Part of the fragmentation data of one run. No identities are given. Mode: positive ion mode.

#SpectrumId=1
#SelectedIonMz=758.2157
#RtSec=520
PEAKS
147.0675 = 2
149.0468 = 1
184.0724 = 13
207.0326 = 1
221.0851 = 3
266.9984 = 1
281.0490 = 14
299.0617 = 1
324.9816 = 1
326.9660 = 2
341.0153 = 7
355.0689 = 5
359.0422 = 1
369.1223 = 1
400.9960 = 1
415.0354 = 4
429.0851 = 7
503.1028 = 10
673.6161 = 1
758.2180 = 100

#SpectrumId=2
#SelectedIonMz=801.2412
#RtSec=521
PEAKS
59.0637 = 9
184.0732 = 51
195.0368 = 4
217.0161 = 7
218.0181 = 2
219.0247 = 2
411.0448 = 8
412.0465 = 7
413.0525 = 5
589.0504 = 2
589.0720 = 2
606.0804 = 2
607.0801 = 3
783.6629 = 3
801.2422 = 100

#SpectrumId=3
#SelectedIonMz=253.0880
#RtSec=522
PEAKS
59.0637 = 44
116.9687 = 70
134.9791 = 6
195.0376 = 100

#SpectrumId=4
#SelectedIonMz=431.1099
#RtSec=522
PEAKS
116.9680 = 16
195.0360 = 65
237.0826 = 100
431.1063 = 10

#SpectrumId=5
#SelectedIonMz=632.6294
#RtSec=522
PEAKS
262.2544 = 2
263.2564 = 2
264.2616 = 1
266.2837 = 16
268.2989 = 2
284.2957 = 2
366.3665 = 1
469.3517 = 1
597.5560 = 6
614.6215 = 23
630.6204 = 1
632.6283 = 100

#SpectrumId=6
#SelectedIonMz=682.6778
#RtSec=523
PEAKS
59.0634 = 20
264.2719 = 2
278.2829 = 1
384.3306 = 1
552.3153 = 1
606.6295 = 4
609.4036 = 1
619.6173 = 1
624.6324 = 1
637.6325 = 2
644.6286 = 1
647.5689 = 1
647.5946 = 1
664.6026 = 2
664.6378 = 1
665.4587 = 5
680.4068 = 1
682.6805 = 100

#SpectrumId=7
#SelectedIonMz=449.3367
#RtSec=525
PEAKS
59.0637 = 100
116.9732 = 20
177.0901 = 10
195.0368 = 16
197.0475 = 15
255.0970 = 28
373.0650 = 22
390.9622 = 4
419.3266 = 24

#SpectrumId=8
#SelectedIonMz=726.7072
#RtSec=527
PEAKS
59.0647 = 12
88.0774 = 2
155.0093 = 1
187.1156 = 1
287.2336 = 1
453.3584 = 1
467.3846 = 1
467.4182 = 1
495.4403 = 9
523.4566 = 10
523.4760 = 1
611.5429 = 6
650.6470 = 5
666.4996 = 4
667.4728 = 6
667.4984 = 2
668.6620 = 5
709.6085 = 4
726.7021 = 100

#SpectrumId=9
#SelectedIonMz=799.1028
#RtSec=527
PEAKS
217.0175 = 57
393.0324 = 3
411.0455 = 100
587.0636 = 9
605.0704 = 34
799.1034 = 19

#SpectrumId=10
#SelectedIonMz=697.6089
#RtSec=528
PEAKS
59.0633 = 20
100.1135 = 1
133.0990 = 1
147.1178 = 2
161.1313 = 2
179.1880 = 1
201.1602 = 1
293.2175 = 3
294.2152 = 5
311.2230 = 3
312.2175 = 1
369.3512 = 21
370.3540 = 30
580.5486 = 2
582.5053 = 1
582.5331 = 2
582.5615 = 1
618.6308 = 1
639.6614 = 1
652.6284 = 1
680.5507 = 2
680.5775 = 5
695.3585 = 4
697.6047 = 100

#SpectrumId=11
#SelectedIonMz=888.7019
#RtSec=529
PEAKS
59.0633 = 9
195.0362 = 32
253.0884 = 100
648.5636 = 5
694.6794 = 20
784.4582 = 3
803.5629 = 4
828.5269 = 3
830.6470 = 4
830.6937 = 15
830.7360 = 5
853.7064 = 11
870.7311 = 5
885.8134 = 3

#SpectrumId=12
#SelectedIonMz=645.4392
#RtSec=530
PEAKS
341.3032 = 23
342.3083 = 41
343.3116 = 49
344.3138 = 23
607.5621 = 6
608.5657 = 6
609.5693 = 9
610.5724 = 100
628.5793 = 6
645.4388 = 15

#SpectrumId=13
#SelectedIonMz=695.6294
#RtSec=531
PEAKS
59.0633 = 8
579.5357 = 4
580.5345 = 100
619.6248 = 3
637.6340 = 4
660.6021 = 4
677.6514 = 8

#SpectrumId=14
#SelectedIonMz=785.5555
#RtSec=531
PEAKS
184.0735 = 52
185.0790 = 4
323.2268 = 9
324.2278 = 6
325.2298 = 5
341.3065 = 6
359.3185 = 5
427.2460 = 8
512.4078 = 4
663.5144 = 6
663.5438 = 4
664.5300 = 4
665.5304 = 23
723.5390 = 6
724.5364 = 6
725.5450 = 100
726.5077 = 12
726.5316 = 8
768.5433 = 4

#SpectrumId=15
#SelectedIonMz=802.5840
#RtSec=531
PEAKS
184.0734 = 34
185.0740 = 4
247.0616 = 4
267.2659 = 10
285.2751 = 3
341.3038 = 54
359.3150 = 84
427.2498 = 100
483.3828 = 20
625.4536 = 3
767.5594 = 4
785.5597 = 19
800.0955 = 6
802.5749 = 10

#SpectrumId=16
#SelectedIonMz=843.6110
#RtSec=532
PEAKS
59.0642 = 3
184.0733 = 100
217.0176 = 23
218.0220 = 7
648.5610 = 10
649.5581 = 32
723.5414 = 11
783.5670 = 3
785.5805 = 5
825.7107 = 5
841.0104 = 5
843.5995 = 96

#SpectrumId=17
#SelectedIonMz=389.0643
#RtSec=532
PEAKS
116.9688 = 28
134.9792 = 4
195.0361 = 100
371.0542 = 21
389.0631 = 7

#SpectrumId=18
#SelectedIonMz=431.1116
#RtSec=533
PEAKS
116.9684 = 16
134.9800 = 4
195.0356 = 66
237.0827 = 100
431.1068 = 8

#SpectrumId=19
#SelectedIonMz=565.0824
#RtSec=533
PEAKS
195.0360 = 26
268.9468 = 3
310.9950 = 4
329.0062 = 12
353.0417 = 4
371.0526 = 100
565.0809 = 8

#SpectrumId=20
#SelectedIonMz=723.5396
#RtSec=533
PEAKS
323.2250 = 32
341.2365 = 5
379.2493 = 4
397.2633 = 2
439.2711 = 1
663.5186 = 39
681.5324 = 1
706.4961 = 3
723.5401 = 100

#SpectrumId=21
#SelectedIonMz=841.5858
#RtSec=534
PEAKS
184.0740 = 4
217.0180 = 62
647.5541 = 100
841.5832 = 94

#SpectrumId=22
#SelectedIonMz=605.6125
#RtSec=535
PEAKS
59.0614 = 6
217.0162 = 100
411.0517 = 89

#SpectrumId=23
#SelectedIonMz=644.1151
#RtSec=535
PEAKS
341.3045 = 34
342.3082 = 43
343.3110 = 9
607.5630 = 5
608.5646 = 100
609.5696 = 72
626.5770 = 4

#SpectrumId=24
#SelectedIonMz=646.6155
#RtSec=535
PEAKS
341.3046 = 3
342.3079 = 8
343.3096 = 12
344.3125 = 10
345.3150 = 5
609.5697 = 11
610.5725 = 6
611.5751 = 100
646.6169 = 20

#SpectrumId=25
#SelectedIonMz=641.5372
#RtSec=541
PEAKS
59.0634 = 7
116.9663 = 7
195.0356 = 80
253.0883 = 28
254.1010 = 4
264.2697 = 16
329.0020 = 4
340.2939 = 21
341.3036 = 15
342.3112 = 7
371.0536 = 100
372.0504 = 8
389.0645 = 41
565.0476 = 6
565.0787 = 40
566.0640 = 8
583.0892 = 5
606.5521 = 63
607.5689 = 37
641.5283 = 34

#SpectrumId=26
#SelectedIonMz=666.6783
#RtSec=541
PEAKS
59.0637 = 13
147.1204 = 1
247.2512 = 1
264.2704 = 2
265.2694 = 1
266.2754 = 1
278.2870 = 2
279.2921 = 1
280.2971 = 1
313.2800 = 2
369.3504 = 13
606.9749 = 2
608.5763 = 2
608.6249 = 2
618.6422 = 1
630.5925 = 1
630.6166 = 1
630.6365 = 2
631.5543 = 5
647.4432 = 1
647.5569 = 3
648.5819 = 1
648.6506 = 22
649.6078 = 2
666.6802 = 100

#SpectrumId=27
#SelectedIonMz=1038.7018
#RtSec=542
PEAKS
116.9666 = 6
195.0366 = 71
310.3154 = 6
311.3134 = 10
371.0535 = 75
389.0656 = 100
413.2596 = 10
414.2696 = 8
614.5403 = 3
647.5663 = 8
648.5667 = 9
844.6523 = 6
844.6888 = 24
934.6268 = 7
978.6340 = 4
985.7388 = 8
985.7654 = 13
994.6063 = 3
1021.8024 = 18
1021.8498 = 7
1038.7062 = 17

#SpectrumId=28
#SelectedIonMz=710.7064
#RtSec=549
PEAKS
59.0634 = 13
155.1436 = 1
265.2693 = 1
411.3442 = 2
437.3627 = 1
439.3792 = 6
451.3721 = 1
465.3901 = 4
467.4084 = 2
493.4194 = 10
493.4625 = 1
521.4543 = 7
549.4949 = 1
553.4978 = 1
634.6417 = 2
647.6514 = 1
652.6324 = 1
652.6650 = 3
675.5920 = 1
686.6260 = 3
686.6716 = 1
710.7073 = 100

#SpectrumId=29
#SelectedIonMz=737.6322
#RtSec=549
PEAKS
59.0636 = 11
179.0033 = 3
180.0042 = 2
195.0023 = 2
323.2368 = 1
432.2860 = 2
450.2903 = 3
468.3548 = 1
577.5096 = 6
578.4999 = 2
632.6167 = 2
664.6662 = 2
679.5817 = 3
684.5651 = 3
702.5281 = 1
702.5653 = 21
704.5402 = 2
720.5286 = 7
720.5677 = 2
720.6029 = 6
737.6258 = 100

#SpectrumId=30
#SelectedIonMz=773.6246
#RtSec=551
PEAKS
59.0662 = 7
184.0736 = 100
222.0878 = 6
236.2397 = 11
265.2790 = 4
329.2397 = 7
474.4815 = 27
475.4858 = 15
575.5070 = 6
669.5436 = 32
688.6471 = 81
688.6844 = 18
713.5856 = 11
755.6951 = 65
755.7189 = 4
755.7326 = 19

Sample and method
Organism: Homo sapiens
Material: fasted plasma
Clinical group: healthy control
Method: positive mode QTOF
Title: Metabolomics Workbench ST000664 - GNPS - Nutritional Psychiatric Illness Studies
